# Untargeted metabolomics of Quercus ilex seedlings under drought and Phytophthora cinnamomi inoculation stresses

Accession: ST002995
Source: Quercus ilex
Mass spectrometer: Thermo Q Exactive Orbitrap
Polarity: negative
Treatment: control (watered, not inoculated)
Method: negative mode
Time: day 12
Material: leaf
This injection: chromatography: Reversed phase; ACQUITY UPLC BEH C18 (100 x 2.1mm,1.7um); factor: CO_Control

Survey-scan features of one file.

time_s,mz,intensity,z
323,641.1355,3.6e6,1
323,235.0222,1.2e6,-
323,449.1087,1.1e6,1
323,123.0450,9.4e5,-
323,281.0276,9.0e6,1
323,413.2178,2.9e6,1
323,78.9589,2.7e6,-
323,363.1446,6.3e6,1
323,112.9815,2.2e6,-
323,115.0398,6.5e6,1
323,493.1926,3.9e6,1
323,129.0556,2.7e6,1
323,401.1426,1.3e6,1
323,463.1711,8.6e5,1
323,575.2702,8.6e5,1
324,363.1196,8.4e6,1
324,157.0504,7.5e6,1
324,457.1116,3.1e6,1
324,427.1220,2.9e6,1
324,287.0536,2.4e6,1
324,537.1973,2.1e6,1
324,309.0354,2.0e6,1
324,197.0817,1.6e6,1
324,325.0513,1.5e6,1
324,333.9989,9.1e5,-
324,441.1762,1.0e6,1
324,375.1657,8.8e6,1
324,373.0537,3.3e6,1
324,473.1274,2.8e6,1
324,507.1501,2.6e6,1
324,377.1239,2.5e6,1
324,453.1013,2.2e6,1
324,483.0909,1.6e6,1
324,435.1299,1.3e6,1
324,427.1817,1.0e6,-
324,477.1127,9.7e5,-
325,505.1927,6.9e6,1
325,433.1137,3.8e6,1
325,389.1241,1.1e6,1
325,503.1174,9.8e5,1
325,523.2027,6.3e6,-
325,621.1433,1.0e6,1
325,467.1670,1.7e6,1
325,415.1244,1.3e6,1
325,763.2452,9.6e5,1
326,305.1141,4.6e6,1
326,443.1534,2.4e6,1
326,421.1138,2.0e6,1
326,535.1065,2.7e6,1
326,547.1564,9.9e5,1
326,665.2064,4.1e6,1
326,649.1900,3.1e6,1
326,619.2006,2.7e6,1
326,541.2499,2.1e6,1
326,423.1782,1.2e6,1
326,587.1901,1.1e6,1
326,271.1162,1.0e6,-
327,483.1621,4.0e6,1
327,759.2291,1.9e6,1
327,549.1723,7.3e6,1
327,439.1818,4.1e6,1
327,505.1572,9.7e5,1
328,485.1883,4.8e6,1
328,499.1798,4.0e6,-
328,507.1690,8.9e5,1
328,729.0916,5.5e6,1
328,633.2163,3.8e6,1
328,679.2213,3.1e6,1
328,553.1750,2.3e6,1
328,567.2082,2.0e6,1
328,371.0979,8.9e5,1
328,399.1293,4.5e6,1
328,415.0880,3.1e6,1
328,663.2058,2.8e6,1
328,637.0806,2.1e6,1
328,713.0754,2.0e6,1
328,601.2057,1.3e6,1
328,521.2023,9.5e5,1
329,130.9440,3.4e6,-
329,201.1131,3.2e6,-
329,613.0831,2.0e6,-
329,625.1407,1.1e6,1
329,651.0755,9.0e5,1
329,381.1318,8.6e5,1
329,377.1815,2.5e6,-
329,443.1324,1.3e6,1
329,499.2028,1.1e6,1
329,78.9590,2.5e6,-
329,577.2111,1.2e6,1
329,393.1766,5.6e6,1
329,603.2291,3.1e6,1
329,451.1034,1.9e6,1
329,345.1340,9.2e5,1
330,443.1533,5.1e6,1
330,435.2238,2.8e6,1
330,489.1248,1.8e6,1
330,200.1291,1.1e6,-
330,398.0878,9.2e5,1
330,503.2123,8.9e5,1
331,195.0661,2.4e6,1
331,78.9589,2.5e6,-
331,531.1692,1.2e6,1
331,451.1243,9.4e5,1
331,539.2359,9.1e5,1
331,591.1899,1.9e6,1
331,449.2027,1.9e6,1
331,166.9936,1.1e6,-
331,575.2132,1.0e6,1
331,299.1133,9.4e5,1
332,487.1454,2.2e6,1
332,524.2059,1.8e6,-
332,359.1244,1.2e6,1
332,449.0723,8.1e6,1
332,495.1874,2.4e6,1
332,477.0672,2.3e6,1
332,563.1950,1.6e6,-
332,479.2132,9.9e5,1
332,265.0749,2.8e6,1
332,593.2063,2.3e6,1
332,363.0153,1.6e6,1
332,555.1689,1.2e6,1
333,359.1345,6.8e6,1
333,487.1819,2.7e6,1
333,249.0224,2.6e6,1
333,491.1665,1.7e6,1
333,660.2082,1.4e6,1
333,447.0567,8.8e5,1
333,379.1970,5.2e6,1
334,247.0643,2.7e6,1
334,261.1340,1.6e6,1
334,481.0985,1.0e6,1
334,431.0251,4.1e6,1
334,130.9440,3.4e6,-
334,449.0360,2.8e6,1
334,115.9205,2.2e6,-
334,463.0514,1.7e6,1
334,481.0621,1.6e6,1
334,532.9658,1.3e6,1
334,495.0779,1.3e6,1
334,411.1866,1.0e6,1
334,377.1812,4.7e6,1
334,501.0286,3.2e6,1
334,144.9233,2.5e6,-
334,173.0817,2.0e6,1
334,541.2078,1.1e6,-
335,555.2289,2.7e6,1
335,843.2866,2.3e6,1
335,134.8945,1.6e6,-
335,605.2054,1.3e6,1
335,403.1603,1.0e6,1
335,589.1907,1.0e6,1
335,569.2642,1.7e6,1
335,517.1550,1.5e6,1
335,345.1185,1.1e6,-
335,445.0806,8.7e5,1
335,457.1382,8.5e5,1
335,497.3343,8.8e6,1
335,130.9440,5.0e6,-
335,487.3054,2.4e6,1
335,505.1925,1.5e6,1
335,477.1061,1.1e6,1
335,183.1023,3.5e6,1
335,345.1548,2.7e6,1
335,408.1506,2.5e6,1
335,617.1327,2.4e6,1
335,583.2798,2.1e6,1
335,511.1198,1.2e6,1
335,444.0719,1.1e6,-
335,511.1805,9.4e5,1
335,514.3242,8.5e5,1
335,637.2345,8.4e5,1
336,515.1748,2.3e6,1
336,565.3213,1.3e6,1
336,499.1798,1.7e6,1
336,611.2553,9.2e5,-
336,226.9783,4.0e6,1
336,577.1901,2.3e6,1
336,463.0878,1.4e6,1
337,445.1700,2.1e6,1
337,603.2288,1.6e6,1
337,477.1975,5.3e6,1
337,581.2236,3.6e6,1
337,559.2179,2.3e6,1
337,427.1218,2.2e6,1
337,457.1116,1.5e6,1
337,473.1274,1.5e6,1
338,565.2287,2.5e6,1
338,563.1952,2.3e6,1
338,611.2338,1.9e6,1
338,547.1794,1.1e6,1
338,533.1850,9.3e5,1
338,465.1975,3.2e6,1
338,553.1747,1.1e6,1
338,485.1882,3.7e6,1
338,503.1770,2.9e6,1
338,539.1741,2.4e6,1
338,435.1293,1.1e6,1
338,513.1963,1.0e6,1
339,551.2131,5.3e6,1
339,307.1395,2.9e6,1
